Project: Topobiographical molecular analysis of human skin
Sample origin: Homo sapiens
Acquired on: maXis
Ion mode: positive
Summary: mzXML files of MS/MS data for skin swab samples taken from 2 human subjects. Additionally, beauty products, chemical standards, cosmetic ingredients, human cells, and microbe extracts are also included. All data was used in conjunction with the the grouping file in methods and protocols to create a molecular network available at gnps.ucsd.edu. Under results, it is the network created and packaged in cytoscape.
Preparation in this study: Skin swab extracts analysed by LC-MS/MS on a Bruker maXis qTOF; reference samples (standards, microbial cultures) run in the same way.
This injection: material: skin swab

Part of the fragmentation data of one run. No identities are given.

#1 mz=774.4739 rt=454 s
BEGIN PEAKS
[245.1675,6]
[257.8350,6]
[273.1397,6]
[659.4766,8]
[672.5263,12]
[677.4815,100]
[678.4840,38]
[679.4895,8]
[679.5414,7]
[699.5091,7]
END PEAKS

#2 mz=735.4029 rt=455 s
BEGIN PEAKS
[117.0901,18]
[239.0886,17]
[287.1579,15]
[391.2808,17]
[615.4428,100]
[616.4478,77]
[634.4673,20]
[635.4625,30]
[636.4557,18]
[656.4344,16]
END PEAKS

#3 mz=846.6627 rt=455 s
BEGIN PEAKS
[115.1112,17]
[149.1349,7]
[173.1538,28]
[330.1717,8]
[721.5158,9]
[765.5337,13]
[779.4069,8]
[780.4181,8]
[829.6115,8]
[846.6504,100]
END PEAKS

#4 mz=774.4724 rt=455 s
BEGIN PEAKS
[524.4195,4]
[672.5278,7]
[673.5394,7]
[674.5305,6]
[677.4812,100]
[678.4837,51]
[679.4880,18]
[680.4950,5]
[765.4282,4]
[772.6121,4]
END PEAKS

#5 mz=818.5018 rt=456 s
BEGIN PEAKS
[127.1497,4]
[251.0830,5]
[535.2883,4]
[631.4322,4]
[703.4994,10]
[717.5511,11]
[718.5522,7]
[721.5054,100]
[722.5078,37]
[723.5139,13]
END PEAKS

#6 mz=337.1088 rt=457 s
BEGIN PEAKS
[163.0768,6]
[257.2453,18]
[276.2218,6]
[295.1969,7]
[296.0903,6]
[313.1995,13]
[314.2076,6]
[331.1781,7]
[331.2165,13]
[337.1054,100]
END PEAKS

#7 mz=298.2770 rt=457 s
BEGIN PEAKS
[95.0842,8]
[109.1033,7]
[137.1329,8]
[159.1366,7]
[239.2368,19]
[240.2449,7]
[257.2481,100]
[258.2475,27]
[275.2589,25]
[276.2558,9]
END PEAKS

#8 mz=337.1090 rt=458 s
BEGIN PEAKS
[109.0986,7]
[111.0468,7]
[152.0627,9]
[294.2289,8]
[295.1984,8]
[296.1931,7]
[303.2386,8]
[313.1884,5]
[331.2159,21]
[337.1049,100]
END PEAKS

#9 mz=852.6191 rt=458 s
BEGIN PEAKS
[173.1517,3]
[231.1970,4]
[295.1893,4]
[552.4245,3]
[831.6453,3]
[848.6647,16]
[849.6573,8]
[850.1357,3]
[850.6650,4]
[852.6084,100]
END PEAKS

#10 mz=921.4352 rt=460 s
BEGIN PEAKS
[247.9325,26]
[321.9284,42]
[433.9409,31]
[453.9508,35]
[454.9356,26]
[565.9624,42]
[657.9632,25]
[677.9778,94]
[789.9895,87]
[921.4223,100]
END PEAKS

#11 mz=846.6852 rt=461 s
BEGIN PEAKS
[115.1129,41]
[116.1082,18]
[173.1542,100]
[231.1946,44]
[232.1974,26]
[292.2200,19]
[323.0645,18]
[441.2230,24]
[597.4670,26]
[808.0320,18]
END PEAKS

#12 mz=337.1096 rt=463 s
BEGIN PEAKS
[125.1000,88]
[151.0982,96]
[184.8883,67]
[250.1073,79]
[315.2049,100]
[316.2329,79]
[319.1919,88]
[335.1903,96]
END PEAKS

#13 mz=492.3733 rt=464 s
BEGIN PEAKS
[119.0834,5]
[155.0956,5]
[161.1403,5]
[197.2269,5]
[345.1427,5]
[373.6992,6]
[375.2920,8]
[485.7064,5]
[486.3770,5]
[492.3669,100]
END PEAKS

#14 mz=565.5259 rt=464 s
BEGIN PEAKS
[93.0663,13]
[135.1156,13]
[199.1708,13]
[247.2422,19]
[265.2528,100]
[266.2530,23]
[283.2627,56]
[284.2661,29]
[310.2840,21]
[547.5046,14]
END PEAKS

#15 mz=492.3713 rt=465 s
BEGIN PEAKS
[117.0958,9]
[127.0757,8]
[133.0819,8]
[166.0992,8]
[199.1189,10]
[232.1307,10]
[251.1271,8]
[254.1449,9]
[451.3619,10]
[492.3670,100]
END PEAKS

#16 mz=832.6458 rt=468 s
BEGIN PEAKS
[97.1023,36]
[113.1326,38]
[221.1381,55]
[313.3086,40]
[506.4687,49]
[666.5276,38]
[815.6184,100]
[816.5952,44]
[828.6385,40]
[830.5764,80]
END PEAKS

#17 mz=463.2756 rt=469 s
BEGIN PEAKS
[129.1007,8]
[173.1641,13]
[185.1286,11]
[214.1574,8]
[241.2018,9]
[335.3358,10]
[380.2030,14]
[383.3123,100]
[384.3132,29]
[421.3602,13]
END PEAKS

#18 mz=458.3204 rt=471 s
BEGIN PEAKS
[115.1120,8]
[133.0878,9]
[134.0837,5]
[145.1269,6]
[151.0960,27]
[152.0969,5]
[173.1532,16]
[361.3313,100]
[362.3327,29]
[378.3496,7]
END PEAKS

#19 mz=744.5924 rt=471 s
BEGIN PEAKS
[156.9481,30]
[265.1647,29]
[291.2114,29]
[297.2818,32]
[301.2059,30]
[486.2495,28]
[595.4755,35]
[727.5577,100]
[728.5622,48]
[741.4570,35]
END PEAKS

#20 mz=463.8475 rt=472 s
BEGIN PEAKS
[173.1538,44]
[214.1560,23]
[231.1953,19]
[243.1765,19]
[272.1920,19]
[383.3138,100]
[384.3138,25]
[455.3304,54]
[455.8268,38]
[463.8418,42]
END PEAKS

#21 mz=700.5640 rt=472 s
BEGIN PEAKS
[133.0873,16]
[177.1157,9]
[264.2300,7]
[377.2008,8]
[378.1938,7]
[459.2779,7]
[683.5316,25]
[684.5334,12]
[698.5209,7]
[700.5586,100]
END PEAKS

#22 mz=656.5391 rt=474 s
BEGIN PEAKS
[123.9441,3]
[177.1098,5]
[180.1196,3]
[314.3175,3]
[357.3364,3]
[415.2462,3]
[639.5048,32]
[640.5018,15]
[641.5023,7]
[656.5294,100]
END PEAKS

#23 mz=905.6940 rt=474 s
BEGIN PEAKS
[101.0960,4]
[115.1113,9]
[117.0924,5]
[173.1523,25]
[231.1935,13]
[275.2233,4]
[289.2369,6]
[347.2864,6]
[887.6625,12]
[905.6964,100]
END PEAKS

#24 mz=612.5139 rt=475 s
BEGIN PEAKS
[133.0839,7]
[177.1098,14]
[192.9450,9]
[237.1127,8]
[313.3095,16]
[371.2231,16]
[420.3651,10]
[595.4751,100]
[596.4803,41]
[597.4719,9]
END PEAKS

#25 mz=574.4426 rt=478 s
BEGIN PEAKS
[141.1193,62]
[152.0700,52]
[285.2116,38]
[337.1077,45]
[377.7726,50]
[450.4199,31]
[451.4187,79]
[530.3000,45]
[571.4860,48]
[574.4404,100]
END PEAKS

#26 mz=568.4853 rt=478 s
BEGIN PEAKS
[133.0849,12]
[177.1126,11]
[265.1629,10]
[269.2787,12]
[327.2018,15]
[551.4496,100]
[552.4515,40]
[553.4431,12]
[566.3612,13]
[568.4781,87]
END PEAKS

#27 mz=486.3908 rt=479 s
BEGIN PEAKS
[147.0735,45]
[176.9928,48]
[177.1129,64]
[217.9508,50]
[231.2077,55]
[255.2681,45]
[405.3583,100]
[407.3794,50]
[436.0557,52]
[467.7702,48]
END PEAKS

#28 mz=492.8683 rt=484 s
BEGIN PEAKS
[115.1115,27]
[173.1535,37]
[231.1950,25]
[481.8707,78]
[482.3734,36]
[484.3500,63]
[484.8521,38]
[490.3849,32]
[490.8842,26]
[492.8641,100]
END PEAKS

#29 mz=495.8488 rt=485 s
BEGIN PEAKS
[115.1123,22]
[173.1524,52]
[214.1537,33]
[243.1769,54]
[484.3471,68]
[484.8490,47]
[485.3500,24]
[492.8596,100]
[493.3656,84]
[493.8605,27]
END PEAKS

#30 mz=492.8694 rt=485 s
BEGIN PEAKS
[115.1120,19]
[173.1536,60]
[243.1771,20]
[481.8706,74]
[482.3719,70]
[484.3496,81]
[484.8491,46]
[490.3832,38]
[490.8813,27]
[492.8623,100]
END PEAKS

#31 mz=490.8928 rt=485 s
BEGIN PEAKS
[115.1106,23]
[173.1530,53]
[231.1955,18]
[269.7206,18]
[481.8681,100]
[482.3716,80]
[482.8740,25]
[484.3478,75]
[484.8494,45]
[485.3477,19]
END PEAKS

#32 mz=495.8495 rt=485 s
BEGIN PEAKS
[173.1537,37]
[214.1564,44]
[243.1757,34]
[272.2006,28]
[484.3528,61]
[484.8557,37]
[485.3508,25]
[492.8600,100]
[493.3659,94]
[493.8588,32]
END PEAKS

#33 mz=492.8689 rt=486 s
BEGIN PEAKS
[115.1101,34]
[173.1541,86]
[214.1585,42]
[231.1948,33]
[243.1746,32]
[481.8727,100]
[482.3711,58]
[484.3495,99]
[484.8546,74]
[490.3835,39]
END PEAKS

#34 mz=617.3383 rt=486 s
BEGIN PEAKS
[101.0621,55]
[142.9381,58]
[195.0606,61]
[218.0829,58]
[221.0665,55]
[288.1627,61]
[332.8539,58]
[498.3922,100]
[538.4645,100]
[539.4822,74]
END PEAKS

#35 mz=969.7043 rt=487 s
BEGIN PEAKS
[116.0804,3]
[229.1717,3]
[329.1933,4]
[689.6220,3]
[921.9858,4]
[965.7424,5]
[966.7486,7]
[967.6890,100]
[968.1826,4]
[969.6968,29]
END PEAKS

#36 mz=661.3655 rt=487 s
BEGIN PEAKS
[125.1377,31]
[151.0355,33]
[173.1626,30]
[538.4540,41]
[539.4727,30]
[541.4034,100]
[542.4077,44]
[581.4973,30]
[582.4919,55]
[607.9457,34]
END PEAKS

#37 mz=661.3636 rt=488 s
BEGIN PEAKS
[97.0984,7]
[142.9397,7]
[265.0918,6]
[327.0973,6]
[541.4070,9]
[581.3969,7]
[582.4833,6]
[612.7676,6]
[616.4544,6]
[661.3557,100]
END PEAKS

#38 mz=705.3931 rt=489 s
BEGIN PEAKS
[168.1089,6]
[199.1329,6]
[259.1134,8]
[365.1314,12]
[366.1388,6]
[585.4326,32]
[586.4384,16]
[601.4304,7]
[626.5178,7]
[705.3830,100]
END PEAKS

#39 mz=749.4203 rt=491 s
BEGIN PEAKS
[214.1372,19]
[239.0872,21]
[239.1652,20]
[272.2201,22]
[331.1693,20]
[367.2853,20]
[629.4627,88]
[630.4695,100]
[630.5179,23]
[647.4705,20]
END PEAKS

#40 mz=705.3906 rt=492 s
BEGIN PEAKS
[283.1125,2]
[365.1291,3]
[585.4374,20]
[586.4434,5]
[587.4326,3]
[601.4207,2]
[604.4592,3]
[605.4486,4]
[625.4805,2]
[705.3823,100]
END PEAKS

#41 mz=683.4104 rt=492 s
BEGIN PEAKS
[366.1364,7]
[559.4134,12]
[560.4220,8]
[598.4931,8]
[599.4957,10]
[600.4965,6]
[603.4453,100]
[604.4450,52]
[605.4493,8]
[606.4939,7]
END PEAKS

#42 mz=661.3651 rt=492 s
BEGIN PEAKS
[142.9402,8]
[169.0149,8]
[177.1197,12]
[178.9714,8]
[239.0852,10]
[265.1647,9]
[340.7274,8]
[541.4138,18]
[542.4116,17]
[661.3563,100]
END PEAKS

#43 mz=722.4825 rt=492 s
BEGIN PEAKS
[117.0864,10]
[181.0065,8]
[361.1878,8]
[625.4962,29]
[626.5181,32]
[627.5216,18]
[642.5181,100]
[643.5114,25]
[644.5249,11]
[647.4727,16]
END PEAKS

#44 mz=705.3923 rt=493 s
BEGIN PEAKS
[195.0606,22]
[239.0873,18]
[309.1244,20]
[365.1371,18]
[541.3987,14]
[585.4298,100]
[586.4448,23]
[604.4404,23]
[625.4788,21]
[627.5338,21]
END PEAKS

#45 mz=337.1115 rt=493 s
BEGIN PEAKS
[174.9909,87]
[193.0444,100]
[279.3150,91]
[284.2107,83]
[335.2630,91]
END PEAKS

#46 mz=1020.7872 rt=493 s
BEGIN PEAKS
[117.0936,4]
[123.9374,4]
[173.1524,8]
[174.1567,5]
[231.1926,8]
[494.3806,4]
[805.5828,4]
[978.4823,4]
[1006.7249,4]
[1020.7794,100]
END PEAKS

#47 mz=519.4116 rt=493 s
BEGIN PEAKS
[117.0897,23]
[173.1542,21]
[175.1317,16]
[231.1949,15]
[270.2181,16]
[510.8897,100]
[511.3930,64]
[513.3711,46]
[513.8743,21]
[519.4058,46]
END PEAKS

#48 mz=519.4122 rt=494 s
BEGIN PEAKS
[115.1097,14]
[173.1539,26]
[231.1964,15]
[510.8928,100]
[511.3938,54]
[511.8938,19]
[513.3673,39]
[513.8741,26]
[514.3743,11]
[519.4055,78]
END PEAKS

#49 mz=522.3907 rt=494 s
BEGIN PEAKS
[115.1127,30]
[173.1543,40]
[510.8915,63]
[511.3971,61]
[511.8983,37]
[513.3706,61]
[513.8745,45]
[519.4051,53]
[519.9086,54]
[522.3855,100]
END PEAKS

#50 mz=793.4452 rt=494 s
BEGIN PEAKS
[143.9437,5]
[536.7700,5]
[673.4830,32]
[674.4862,26]
[675.5025,7]
[691.5000,10]
[693.5024,8]
[714.5772,8]
[791.5203,6]
[793.4350,100]
END PEAKS

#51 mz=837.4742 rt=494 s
BEGIN PEAKS
[99.0812,41]
[245.9460,34]
[261.7151,38]
[283.1123,36]
[496.2699,34]
[717.5147,100]
[718.5240,61]
[719.5073,56]
[736.5264,67]
[834.9630,41]
END PEAKS

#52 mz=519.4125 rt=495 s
BEGIN PEAKS
[115.1112,30]
[117.0914,13]
[173.1530,46]
[231.1957,24]
[269.7189,20]
[510.8921,100]
[511.3925,53]
[511.8916,23]
[513.3693,43]
[513.8718,28]
END PEAKS

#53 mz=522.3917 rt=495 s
BEGIN PEAKS
[173.1531,39]
[231.1960,22]
[510.8889,76]
[511.3921,75]
[511.8923,31]
[513.3692,57]
[513.8677,36]
[519.4038,52]
[519.9060,51]
[522.3854,100]
END PEAKS

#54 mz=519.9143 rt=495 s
BEGIN PEAKS
[115.1119,19]
[173.1529,32]
[269.7164,16]
[272.1953,15]
[510.8914,100]
[511.3927,79]
[511.8975,18]
[513.3686,53]
[513.8741,20]
[519.9073,31]
END PEAKS

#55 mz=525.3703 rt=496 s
BEGIN PEAKS
[173.1537,39]
[301.7174,45]
[513.3708,35]
[513.8697,79]
[514.3696,37]
[514.8727,24]
[521.8854,82]
[522.3861,100]
[522.8867,72]
[523.3843,22]
END PEAKS

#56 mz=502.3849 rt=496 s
BEGIN PEAKS
[115.1114,57]
[117.0910,49]
[173.1553,100]
[174.1528,20]
[175.1348,54]
[233.1754,49]
[291.2155,32]
[349.2575,24]
[367.2706,15]
[407.2971,33]
END PEAKS

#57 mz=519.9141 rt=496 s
BEGIN PEAKS
[115.1123,18]
[173.1534,41]
[231.1943,22]
[510.8925,100]
[511.3941,55]
[511.8939,24]
[513.3691,45]
[513.8723,22]
[514.3726,18]
[519.9067,43]
END PEAKS

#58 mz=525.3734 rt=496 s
BEGIN PEAKS
[173.1535,39]
[214.1541,20]
[243.1719,25]
[513.3711,38]
[513.8728,66]
[514.3722,29]
[521.8824,73]
[522.3835,82]
[522.8862,100]
[523.3901,15]
END PEAKS

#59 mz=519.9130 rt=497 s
BEGIN PEAKS
[115.1117,33]
[173.1544,58]
[231.1950,17]
[269.7191,22]
[510.8927,100]
[511.3922,58]
[511.8940,30]
[513.3708,50]
[513.8727,25]
[519.9106,44]
END PEAKS

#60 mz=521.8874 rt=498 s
BEGIN PEAKS
[115.1114,19]
[173.1533,33]
[510.8921,53]
[511.3934,26]
[511.8930,14]
[513.3699,33]
[513.8705,24]
[519.4071,32]
[519.9095,20]
[521.8816,100]
END PEAKS
